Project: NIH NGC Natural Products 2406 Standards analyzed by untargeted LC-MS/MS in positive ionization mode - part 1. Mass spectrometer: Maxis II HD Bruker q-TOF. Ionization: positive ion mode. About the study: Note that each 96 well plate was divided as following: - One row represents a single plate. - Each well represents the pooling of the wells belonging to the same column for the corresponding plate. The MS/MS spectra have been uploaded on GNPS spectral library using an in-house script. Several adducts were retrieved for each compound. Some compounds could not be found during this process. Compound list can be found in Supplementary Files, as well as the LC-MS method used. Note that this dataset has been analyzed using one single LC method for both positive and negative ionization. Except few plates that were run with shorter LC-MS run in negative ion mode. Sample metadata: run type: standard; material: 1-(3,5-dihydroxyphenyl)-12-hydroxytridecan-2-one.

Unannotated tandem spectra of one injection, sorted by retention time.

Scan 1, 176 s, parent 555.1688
<peaks>
121.0647,13.6
123.0451,10.3
137.0226,20.7
327.2020,8.1
345.2059,15.2
346.2087,5.5
359.0863,9.2
387.0844,8.2
433.1263,28.7
555.1667,100.0
</peaks>

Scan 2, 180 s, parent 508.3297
<peaks>
70.0625,14.5
84.0796,12.1
130.0871,100.0
137.0589,82.7
149.0576,55.6
163.0760,30.7
217.1239,11.4
301.2172,15.7
319.2220,22.0
508.3321,28.0
</peaks>

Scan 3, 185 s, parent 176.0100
<peaks>
76.9985,24.1
81.9972,7.1
86.0033,20.1
86.9955,6.1
88.0000,6.2
95.0093,100.0
104.0138,28.1
116.0129,14.1
124.9768,6.7
125.0096,9.4
</peaks>

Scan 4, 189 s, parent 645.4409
<peaks>
123.0434,100.0
124.0470,7.2
149.0580,8.8
161.0593,10.7
189.0898,14.8
191.1055,7.5
203.1062,7.9
287.1988,25.4
305.2094,54.8
306.2150,7.3
</peaks>

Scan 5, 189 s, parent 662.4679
<peaks>
123.0435,87.4
161.0583,13.4
287.2001,35.3
288.2058,13.0
305.2100,100.0
306.2128,19.5
321.2067,40.0
322.2096,46.6
323.2213,24.5
343.1871,41.5
</peaks>

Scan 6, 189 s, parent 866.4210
<peaks>
123.0441,100.0
149.0592,24.3
287.1991,31.0
305.2112,75.7
306.2184,15.7
321.2054,88.5
322.2076,57.9
323.2175,31.6
391.1235,23.0
527.1702,56.9
</peaks>

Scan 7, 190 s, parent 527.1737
<peaks>
123.0445,100.0
137.0614,16.2
149.0604,17.2
227.0660,15.7
255.0651,19.3
256.0692,10.8
360.0935,11.1
391.1211,52.9
404.1278,8.1
527.1744,34.8
</peaks>

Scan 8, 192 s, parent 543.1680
<peaks>
149.1320,17.3
205.1930,14.2
210.0791,13.4
222.2363,12.9
243.0655,17.0
271.0640,100.0
377.1633,22.6
391.1249,12.0
419.1154,17.7
433.1197,17.6
</peaks>

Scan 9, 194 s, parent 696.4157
<peaks>
123.0437,8.0
157.1015,5.0
179.1075,33.3
215.1672,9.4
229.0851,16.2
230.0872,6.4
321.2086,100.0
322.2067,20.4
338.2386,5.9
358.1383,5.4
</peaks>

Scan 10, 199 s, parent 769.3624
<peaks>
165.0521,15.7
179.1009,28.6
209.1167,93.6
364.1194,14.7
379.0812,22.3
381.1261,35.5
383.1495,16.1
397.2001,100.0
413.1962,48.4
414.1897,16.7
</peaks>

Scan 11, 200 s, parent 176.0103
<peaks>
77.0015,12.7
86.0062,36.2
86.9905,3.6
95.0103,100.0
102.9520,3.5
103.9758,2.9
104.0146,22.0
116.0059,45.6
125.0120,9.4
146.0069,7.5
</peaks>

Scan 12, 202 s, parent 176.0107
<peaks>
77.0004,13.5
86.0038,55.0
86.9943,17.4
94.9651,9.4
95.0100,100.0
96.0066,10.5
104.0159,30.8
106.9989,15.6
109.9807,14.9
116.0056,14.6
</peaks>

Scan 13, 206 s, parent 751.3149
<peaks>
151.0761,6.3
165.0924,10.3
177.0582,7.4
179.1061,9.0
194.0931,3.5
343.1240,5.9
355.1531,4.6
365.1366,10.7
409.1650,100.0
410.1665,21.2
</peaks>

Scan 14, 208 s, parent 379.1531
<peaks>
158.0611,7.5
199.0835,7.7
202.0507,8.1
211.0780,7.2
246.1205,7.8
270.0745,8.6
293.1186,16.7
300.2985,8.8
319.2370,9.0
379.1564,100.0
</peaks>

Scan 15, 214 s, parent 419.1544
<peaks>
135.0436,11.4
142.0763,29.6
143.0809,9.1
157.0994,16.4
159.0785,6.5
201.0886,11.3
229.0836,100.0
230.0866,19.9
339.1180,6.6
341.1344,23.8
</peaks>

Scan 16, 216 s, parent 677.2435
<peaks>
135.0436,23.4
142.0783,21.6
157.1002,13.6
159.0793,17.1
173.0921,7.0
187.0736,13.8
201.0914,9.4
229.0843,100.0
230.0895,8.2
339.1212,44.2
</peaks>

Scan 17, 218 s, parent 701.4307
<peaks>
123.0431,4.5
149.0594,7.7
163.0742,9.3
167.0349,11.9
177.0538,4.8
315.1964,14.7
333.2066,100.0
334.2097,17.0
351.2150,19.9
363.1201,6.2
</peaks>

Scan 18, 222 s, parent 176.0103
<peaks>
76.9994,20.2
86.0030,50.5
86.0581,6.4
95.0089,100.0
96.0041,6.9
104.0143,43.6
106.9983,11.2
109.0284,9.7
116.0062,8.6
125.0107,32.7
</peaks>

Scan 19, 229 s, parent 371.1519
<peaks>
129.0685,6.6
142.0775,46.0
157.1011,10.2
169.0813,7.8
173.0947,9.9
201.0866,6.0
211.0775,8.7
229.0854,100.0
230.0865,12.5
332.1575,4.8
</peaks>

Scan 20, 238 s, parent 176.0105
<peaks>
86.0035,30.0
86.0971,5.7
86.9946,5.1
95.0100,100.0
96.0063,14.9
97.9971,6.6
100.9829,4.9
104.0149,36.7
125.0102,6.8
137.0109,4.9
</peaks>

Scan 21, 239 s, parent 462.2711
<peaks>
123.0444,3.7
137.0069,2.4
180.0117,41.4
181.0189,30.2
182.0248,4.7
224.0355,5.6
362.1789,100.0
363.1837,22.3
380.1885,6.5
462.2699,99.3
</peaks>

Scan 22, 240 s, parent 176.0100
<peaks>
86.0062,31.1
87.0000,25.8
95.0092,100.0
96.0007,13.7
99.9741,16.2
104.0150,18.0
107.0026,12.5
109.9952,11.9
116.0066,68.1
146.0095,19.0
</peaks>

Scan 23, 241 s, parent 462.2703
<peaks>
137.0047,2.0
180.0117,35.0
181.0190,26.2
182.0272,7.4
224.0391,4.2
362.1802,100.0
363.1836,18.8
380.1923,3.4
444.2607,2.1
462.2693,89.6
</peaks>

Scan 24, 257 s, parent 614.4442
<peaks>
105.0699,40.6
161.0603,39.6
163.0765,38.9
175.0765,40.9
275.1985,100.0
276.2037,44.4
383.2561,37.2
561.3922,73.6
579.4012,85.9
597.4169,37.2
</peaks>

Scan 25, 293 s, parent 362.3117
<peaks>
79.0229,18.3
83.0855,8.1
93.0612,7.8
128.9627,7.8
152.9507,10.2
207.8388,10.1
221.8820,8.3
280.8698,11.1
284.2922,100.0
298.8831,9.8
</peaks>

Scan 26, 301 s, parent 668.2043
<peaks>
116.0519,8.7
128.1420,9.4
140.1410,4.0
172.1141,8.4
205.0067,2.5
279.0406,6.6
345.1078,5.4
464.1068,100.0
465.1105,17.7
466.1077,37.8
</peaks>

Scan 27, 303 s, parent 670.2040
<peaks>
116.0530,13.8
128.1426,4.4
172.1160,12.2
205.0061,3.5
281.0464,5.2
464.1089,28.8
465.1123,21.5
466.1105,100.0
467.1114,16.9
468.1079,18.8
</peaks>

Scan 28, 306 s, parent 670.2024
<peaks>
116.0524,14.5
128.1443,6.4
172.1121,9.1
205.0038,8.4
281.0408,5.0
464.1083,19.4
465.1151,25.7
466.1096,100.0
467.1132,23.3
468.1068,15.4
</peaks>

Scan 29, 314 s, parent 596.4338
<peaks>
138.0681,5.6
148.0862,4.3
151.0754,31.8
164.0831,5.9
176.0728,6.3
179.1055,54.4
194.0792,9.4
418.3321,59.8
419.3386,6.8
596.4299,100.0
</peaks>

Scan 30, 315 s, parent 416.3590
<peaks>
79.0215,100.0
83.0853,8.2
97.1004,6.5
111.1197,6.2
114.0926,8.2
128.1050,5.9
303.2993,11.5
321.3158,27.0
338.3419,79.3
339.3441,13.3
</peaks>

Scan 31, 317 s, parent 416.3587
<peaks>
78.9973,5.9
79.0216,100.0
86.0568,5.6
97.0654,6.5
114.0908,6.2
177.1660,8.8
303.3011,13.7
321.3124,12.7
338.3412,53.6
339.3381,7.3
</peaks>

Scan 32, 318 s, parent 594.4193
<peaks>
137.0581,5.1
151.0742,21.3
163.0737,4.9
164.0757,6.2
178.0957,3.4
179.1062,22.0
194.0817,9.6
322.1143,5.0
418.3344,15.0
594.4172,100.0
</peaks>

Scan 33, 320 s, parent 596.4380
<peaks>
136.0528,11.4
151.0747,64.4
152.0774,10.8
161.0485,13.0
164.0816,24.5
176.0672,13.4
179.1048,92.8
194.0796,13.1
418.3335,100.0
419.3287,19.1
</peaks>

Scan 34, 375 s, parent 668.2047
<peaks>
116.0529,4.3
128.1415,7.3
140.1414,6.3
227.0402,6.2
243.0306,2.6
279.0399,4.9
345.1026,4.1
464.1087,100.0
465.1087,20.5
466.1051,14.8
</peaks>

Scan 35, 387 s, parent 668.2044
<peaks>
116.0508,7.2
128.1419,5.2
172.1136,3.0
227.0400,2.7
279.0375,3.9
280.0361,2.5
345.1042,3.0
464.1064,100.0
465.1079,19.7
466.1066,10.1
</peaks>

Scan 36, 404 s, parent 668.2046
<peaks>
116.0527,3.4
128.1424,8.9
140.1433,2.3
172.1137,3.0
279.0407,3.4
345.1114,4.7
387.1565,3.1
464.1104,100.0
465.1151,16.0
466.1064,13.8
</peaks>

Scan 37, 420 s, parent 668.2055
<peaks>
116.0553,3.6
128.1450,7.6
172.1170,3.5
225.0323,2.2
279.0409,7.4
280.0374,3.1
296.0432,2.2
464.1163,100.0
465.1190,18.9
466.1124,10.7
</peaks>

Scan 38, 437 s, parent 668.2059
<peaks>
116.0503,5.0
128.1432,3.8
140.1463,4.6
172.1125,2.7
227.0389,5.3
279.0348,6.3
345.1098,4.1
464.1056,100.0
465.1090,17.6
466.1071,10.3
</peaks>

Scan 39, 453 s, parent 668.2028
<peaks>
116.0528,9.9
128.1423,4.7
140.1426,3.2
227.0424,2.2
279.0420,6.1
296.0470,2.9
354.1827,2.7
464.1118,100.0
465.1126,26.3
466.1069,13.7
</peaks>

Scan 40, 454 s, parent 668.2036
<peaks>
116.0513,5.2
128.1435,7.7
140.1449,3.3
172.1157,4.6
279.0422,5.6
345.1181,2.9
463.1224,2.2
464.1134,100.0
465.1134,19.1
466.1096,14.4
</peaks>

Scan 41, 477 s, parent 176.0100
<peaks>
76.9978,6.9
86.0033,43.6
86.9935,11.2
95.0085,100.0
96.0029,12.4
104.0143,34.4
106.9995,8.8
116.0045,42.8
125.0104,16.7
146.0051,11.6
</peaks>

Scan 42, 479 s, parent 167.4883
<peaks>
92.9937,31.4
99.9994,100.0
100.9917,24.2
101.0075,30.6
101.9979,63.6
108.0178,37.0
109.0038,26.5
111.0038,14.3
133.9897,18.4
155.9577,13.8
</peaks>

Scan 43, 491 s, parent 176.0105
<peaks>
77.0003,15.3
86.0048,59.4
86.9934,9.0
95.0087,100.0
104.0142,42.1
107.0009,11.6
116.0054,39.3
118.0013,8.7
137.0003,9.4
146.0084,13.3
</peaks>

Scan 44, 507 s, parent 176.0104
<peaks>
76.9971,17.8
86.0047,66.5
87.0010,8.8
95.0094,100.0
96.0073,19.0
104.0136,55.9
107.0209,9.6
107.9908,9.1
116.0034,29.5
146.0050,14.9
</peaks>

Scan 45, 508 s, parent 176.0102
<peaks>
76.9962,11.0
86.0033,56.5
86.9984,19.4
95.0098,100.0
95.9988,10.3
97.9934,6.0
104.0153,42.1
107.9891,5.8
116.0049,18.8
118.9761,7.4
</peaks>
